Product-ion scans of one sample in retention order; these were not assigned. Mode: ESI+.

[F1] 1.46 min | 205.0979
- high, over 20%: 120.0802, 205.0990, 188.0702, 148.0732, 177.1062, 121.0853, 132.0819
- mid, 5 to 20%: 146.0621, 91.0582, 131.0468, 114.0420, 160.0742, 170.0589, 110.0724, 118.0672, 177.0716, 196.0560, 86.0931

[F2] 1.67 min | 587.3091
- high, over 20%: 587.3076, 217.1188, 84.0798
- mid, 5 to 20%: 129.1015, 110.0721, 585.2665, 568.2437, 243.1111, 360.6877, 84.0418, 567.2414, 479.2571, 244.1308, 465.2538
- low, up to 5%: 101.1090, 456.2469, 116.0717, 218.1241

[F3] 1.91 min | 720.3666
- high, over 20%: 720.3664
- mid, 5 to 20%: 129.1035, 110.0711, 156.0776, 577.3141, 244.1275, 718.3546, 292.1070, 235.1183, 253.1266, 440.2503, 717.3486, 84.0796, 468.2374, 605.2996, 274.0951, 450.2338, 337.1489

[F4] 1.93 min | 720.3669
- high, over 20%: 720.3658
- mid, 5 to 20%: 129.1009, 110.0703, 235.1187, 717.3526, 274.0965, 577.3121, 337.1571, 468.2450, 226.1196, 171.1112, 355.1583, 605.3075, 450.2371, 623.3292
- low, up to 5%: 84.0787, 143.0568, 253.1353

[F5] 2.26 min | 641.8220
- high, over 20%: 314.1719, 641.8210, 217.1193, 269.1078, 397.1663
- mid, 5 to 20%: 485.2401, 235.1192, 110.0714, 315.1741, 533.7674, 363.1778, 266.1248, 166.0626, 485.7405, 252.0802, 534.2693, 302.1464, 380.1710

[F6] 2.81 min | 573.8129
- high, over 20%: 474.7447, 475.2469
- mid, 5 to 20%: 171.1492, 475.7467, 199.1440, 215.1402, 230.1156, 120.0815, 344.1824, 426.2186
- low, up to 5%: 195.1134, 476.2484, 229.1569, 116.0703, 217.1330, 227.1035, 86.0961

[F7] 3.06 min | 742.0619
- high, over 20%: 666.3582, 666.0186, 344.1830, 183.1505, 200.1396, 667.0245, 245.1219, 86.0953, 740.4024, 229.1542, 666.6803, 308.1028, 269.1548, 155.0835, 120.0808, 740.4487, 270.1383, 441.2527

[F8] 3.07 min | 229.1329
- high, over 20%: 229.1344, 148.0820, 108.0445, 181.0946
- mid, 5 to 20%: 122.1005, 155.1167, 183.1478, 189.1019, 197.1539, 131.0011, 194.1406, 129.8965, 214.1105, 195.1364, 226.0830, 108.0677, 185.1095, 201.0134

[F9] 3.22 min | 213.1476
- high, over 20%: 213.1501
- mid, 5 to 20%: 195.1412, 84.9570, 123.0634, 102.9679, 151.1094, 200.0930, 144.0042, 144.9960, 154.1291, 167.0852, 195.1223, 211.1469, 127.0271, 162.9939
- low, up to 5%: 174.0500, 192.9608, 149.9373

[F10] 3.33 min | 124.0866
- high, over 20%: 124.0872
- mid, 5 to 20%: 83.0566, 106.0736, 80.0640, 112.0417

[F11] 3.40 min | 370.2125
- high, over 20%: 273.1364, 301.1294, 206.0576, 229.1548, 178.0610, 207.0577
- mid, 5 to 20%: 211.1409, 160.0516, 183.1514, 184.1555, 230.1607, 219.0869, 274.1459, 302.0858, 179.0657, 190.0756, 242.1446, 275.1418

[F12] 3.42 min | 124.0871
- high, over 20%: 124.0854
- mid, 5 to 20%: 80.0481, 109.0344, 87.0424, 84.0459, 96.0536, 106.0721

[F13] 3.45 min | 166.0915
- high, over 20%: 120.0803, 124.0858, 166.0926, 84.9587, 125.0853, 143.9980
- mid, 5 to 20%: 121.0850, 150.0277, 125.9840, 91.0522, 147.0899, 148.0901, 149.0356, 105.0474, 139.0875, 162.0162

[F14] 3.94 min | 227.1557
- high, over 20%: 227.1567
- mid, 5 to 20%: 121.0738, 211.1227, 213.1330, 84.9613
- low, up to 5%: 131.0013, 196.1007, 139.0792, 168.0258, 212.1360, 197.9951, 172.1160, 130.0741, 141.0712, 186.0158, 125.0660, 131.0821, 149.0105

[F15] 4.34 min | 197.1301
- high, over 20%: 197.1278, 124.1149
- mid, 5 to 20%: 153.0686, 154.0735, 169.1403, 134.0084, 178.0933, 87.0451, 141.1354, 172.9515, 136.9277, 98.0593, 115.9586, 135.9744, 154.9713

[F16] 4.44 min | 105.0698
- high, over 20%: 105.0696
- mid, 5 to 20%: 79.0564

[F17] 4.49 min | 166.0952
- high, over 20%: 124.0878, 84.9596, 120.0818
- mid, 5 to 20%: 102.9716, 121.0815, 143.9938, 149.0890, 139.1268, 124.0622, 149.0618, 122.0762, 137.0150, 120.9845, 125.0857, 133.0785, 162.0083, 83.0607

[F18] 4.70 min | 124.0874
- high, over 20%: 124.0871
- mid, 5 to 20%: 106.0707

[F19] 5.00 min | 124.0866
- high, over 20%: 124.0884
- low, up to 5%: 122.0951, 106.0761, 118.0343, 84.9589

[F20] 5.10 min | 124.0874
- high, over 20%: 124.0887
- mid, 5 to 20%: 83.0607, 106.0774, 97.0801
- low, up to 5%: 84.9592, 105.0704, 84.0551, 107.0602

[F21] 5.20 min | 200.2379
- high, over 20%: 200.2392
- mid, 5 to 20%: 131.0437, 140.0500, 120.9790, 193.0348, 197.0355, 80.9506, 177.1015, 115.9784, 158.0503
- low, up to 5%: 177.9732, 128.9471, 174.1083

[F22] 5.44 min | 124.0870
- high, over 20%: 124.0876
- low, up to 5%: 106.0747

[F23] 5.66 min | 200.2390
- high, over 20%: 200.2377
- mid, 5 to 20%: 183.1243, 177.9710, 84.9616, 142.0465, 95.0860, 105.0616, 82.9482, 155.9726, 115.9499, 148.9786
- low, up to 5%: 164.9280, 117.9526, 80.9485

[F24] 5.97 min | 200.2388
- high, over 20%: 200.2369
- mid, 5 to 20%: 143.9903, 95.0670

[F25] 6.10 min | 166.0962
- high, over 20%: 124.0878, 120.0798, 123.0956
- mid, 5 to 20%: 105.0413, 83.0646, 143.9851, 111.0760, 109.0763, 121.0874, 122.0857, 82.0273, 125.0722, 119.0845, 122.1535

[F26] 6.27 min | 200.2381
- high, over 20%: 200.2393
- mid, 5 to 20%: 112.0762, 171.1042, 175.1272, 198.1744
- low, up to 5%: 84.9613, 160.9879, 198.1021, 140.9036, 142.1198, 80.9366, 80.9499

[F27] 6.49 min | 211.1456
- high, over 20%: 211.1440, 86.0980
- mid, 5 to 20%: 80.9477, 183.1517, 138.1321, 149.0545, 126.0874

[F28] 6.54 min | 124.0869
- high, over 20%: 124.0872
- low, up to 5%: 83.0582

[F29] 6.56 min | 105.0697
- high, over 20%: 105.0705
- mid, 5 to 20%: 103.0551

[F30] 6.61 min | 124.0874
- high, over 20%: 124.0873
- low, up to 5%: 83.0527

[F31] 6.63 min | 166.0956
- high, over 20%: 124.0860, 166.0988, 120.0825
- mid, 5 to 20%: 80.9470, 121.0846, 85.0444, 125.0638, 82.0291, 84.0461, 107.0589, 149.0655
- low, up to 5%: 83.0639, 147.0411, 103.0847, 122.0748, 126.0777, 148.0898, 124.0624

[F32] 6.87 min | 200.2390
- high, over 20%: 200.2365
- mid, 5 to 20%: 181.1063, 98.0566, 140.0559, 158.9724, 135.9359, 140.9908
- low, up to 5%: 82.9426

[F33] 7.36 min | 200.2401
- high, over 20%: 200.2385
- mid, 5 to 20%: 158.0517, 82.9452, 106.9797, 127.0624, 164.9368, 142.9711, 115.9535, 80.9470, 86.0894

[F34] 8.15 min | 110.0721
- high, over 20%: 110.0719
- mid, 5 to 20%: 97.0130, 88.0064, 83.0582

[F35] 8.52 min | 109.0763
- high, over 20%: 109.0743
- mid, 5 to 20%: 97.0119, 93.0521, 83.0613

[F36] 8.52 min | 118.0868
- high, over 20%: 118.0852
- mid, 5 to 20%: 76.9343

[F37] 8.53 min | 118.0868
- high, over 20%: 118.0867
- mid, 5 to 20%: 116.9642

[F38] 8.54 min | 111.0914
- high, over 20%: 111.0937, 106.0132, 97.0096, 89.0022
- mid, 5 to 20%: 100.0096, 105.8839, 105.9851, 88.0059

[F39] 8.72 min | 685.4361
- high, over 20%: 685.4367
- mid, 5 to 20%: 117.0900
- low, up to 5%: 80.9465, 99.0766, 165.9376, 552.3017, 630.2792, 184.8867, 400.8032, 171.9886, 306.9791, 267.1773, 157.1067, 175.1138, 609.4404, 206.1454, 352.9398, 371.8141

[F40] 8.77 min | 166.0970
- high, over 20%: 166.0972, 124.0865
- mid, 5 to 20%: 120.0818, 84.0435, 125.0760, 125.0891, 80.9484, 83.0570
- low, up to 5%: 148.0860, 149.0651, 150.0546, 101.0701

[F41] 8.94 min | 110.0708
- high, over 20%: 110.0702, 97.0089
- mid, 5 to 20%: 106.0159, 88.0066, 88.9998, 79.9948

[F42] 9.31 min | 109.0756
- high, over 20%: 109.0764
- mid, 5 to 20%: 99.5143, 83.0599, 82.0667

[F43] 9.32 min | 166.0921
- high, over 20%: 124.0877, 120.0815
- mid, 5 to 20%: 125.0814, 80.9482, 149.0592
- low, up to 5%: 84.0432, 121.0815, 120.0503, 109.0730, 148.0878, 119.8796, 131.0586

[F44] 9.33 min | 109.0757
- high, over 20%: 109.0760
- mid, 5 to 20%: 92.8982

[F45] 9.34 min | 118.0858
- high, over 20%: 118.0871
- mid, 5 to 20%: 97.0126

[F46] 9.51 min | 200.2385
- high, over 20%: 200.2410
- mid, 5 to 20%: 80.9477, 83.0198, 85.1008
- low, up to 5%: 82.9446, 177.9614, 184.1332, 121.0855, 126.0861

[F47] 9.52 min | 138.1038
- high, over 20%: 138.1044, 80.9485
- mid, 5 to 20%: 135.9692

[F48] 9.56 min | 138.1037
- high, over 20%: 138.1038, 80.9482
- mid, 5 to 20%: 122.0744, 121.0774, 120.0585

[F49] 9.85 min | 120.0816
- high, over 20%: 120.0813
- mid, 5 to 20%: 105.0744, 103.0517

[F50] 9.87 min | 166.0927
- high, over 20%: 120.0812, 166.0942, 124.0878
- mid, 5 to 20%: 121.0840, 125.0838, 84.0451, 149.0619, 148.0899
- low, up to 5%: 121.0641, 80.9479

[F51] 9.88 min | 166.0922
- high, over 20%: 120.0817, 124.0872
- mid, 5 to 20%: 131.0485, 80.9485, 149.0601, 125.0910, 84.0454
- low, up to 5%: 125.0705, 83.0607, 121.0843, 127.0502

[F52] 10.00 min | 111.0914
- high, over 20%: 111.0915
- mid, 5 to 20%: 97.0071
- low, up to 5%: 93.0489, 83.0622, 98.0094

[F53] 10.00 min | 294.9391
- high, over 20%: 90.9760, 158.9637
- mid, 5 to 20%: 158.9391, 160.9685, 151.1167, 119.0407, 239.1066, 254.2787, 270.0216, 224.9820, 230.0166, 177.0994, 213.1385, 239.1545, 233.1140, 208.8904
- low, up to 5%: 235.1275, 97.1001

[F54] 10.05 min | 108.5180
- high, over 20%: 87.0039, 97.0100, 106.0144, 96.0058
- mid, 5 to 20%: 85.0098, 98.0068, 92.9869

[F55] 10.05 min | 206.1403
- high, over 20%: 165.1132, 148.0892, 206.1380, 107.0615, 124.0884, 158.9912, 90.9795
- mid, 5 to 20%: 176.9920, 164.1263, 168.9643, 199.9858, 148.0691, 169.9719, 137.9704, 149.0809, 161.1061, 174.0930, 177.1145

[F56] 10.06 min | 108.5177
- high, over 20%: 87.0039, 96.0095
- mid, 5 to 20%: 98.0150, 105.0147, 88.0046, 106.0149, 77.9999, 86.0066
- low, up to 5%: 97.0071, 90.9481, 95.0139, 85.0089

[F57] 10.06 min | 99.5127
- high, over 20%: 97.0100, 87.0050, 88.0037, 96.0084
- mid, 5 to 20%: 98.0071, 89.0014, 74.9387
- low, up to 5%: 79.9968, 90.9451, 89.9499, 95.0482, 97.0643, 97.0873, 76.9323, 92.9487

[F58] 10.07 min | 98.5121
- high, over 20%: 87.0040, 96.0088, 97.0093
- mid, 5 to 20%: 88.0042, 78.0009, 95.0119, 88.0245
- low, up to 5%: 86.0087

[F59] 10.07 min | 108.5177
- high, over 20%: 87.0042, 96.0090
- mid, 5 to 20%: 105.0156, 77.9988, 86.0060, 95.0113, 98.0127
- low, up to 5%: 99.9499

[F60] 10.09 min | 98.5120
- high, over 20%: 96.0092, 87.0041
- mid, 5 to 20%: 97.0102, 90.9475
- low, up to 5%: 77.9996, 95.0116, 88.0036

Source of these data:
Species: Escherichia coli
Mass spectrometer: maXis 4G
Study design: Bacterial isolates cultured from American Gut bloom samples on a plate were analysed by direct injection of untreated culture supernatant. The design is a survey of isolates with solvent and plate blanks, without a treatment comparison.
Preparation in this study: Direct injection of untreated culture supernatant (no SPE) on a maXis 4G QTOF mass spectrometer.
This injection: method: direct injection, maXis 4G; extract: untreated, no SPE; setting: American Gut bloom isolates; material: culture supernatant
Data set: AMG Bloom Attack untreated supernatant
Keywords: bloom, bacteria, cultures
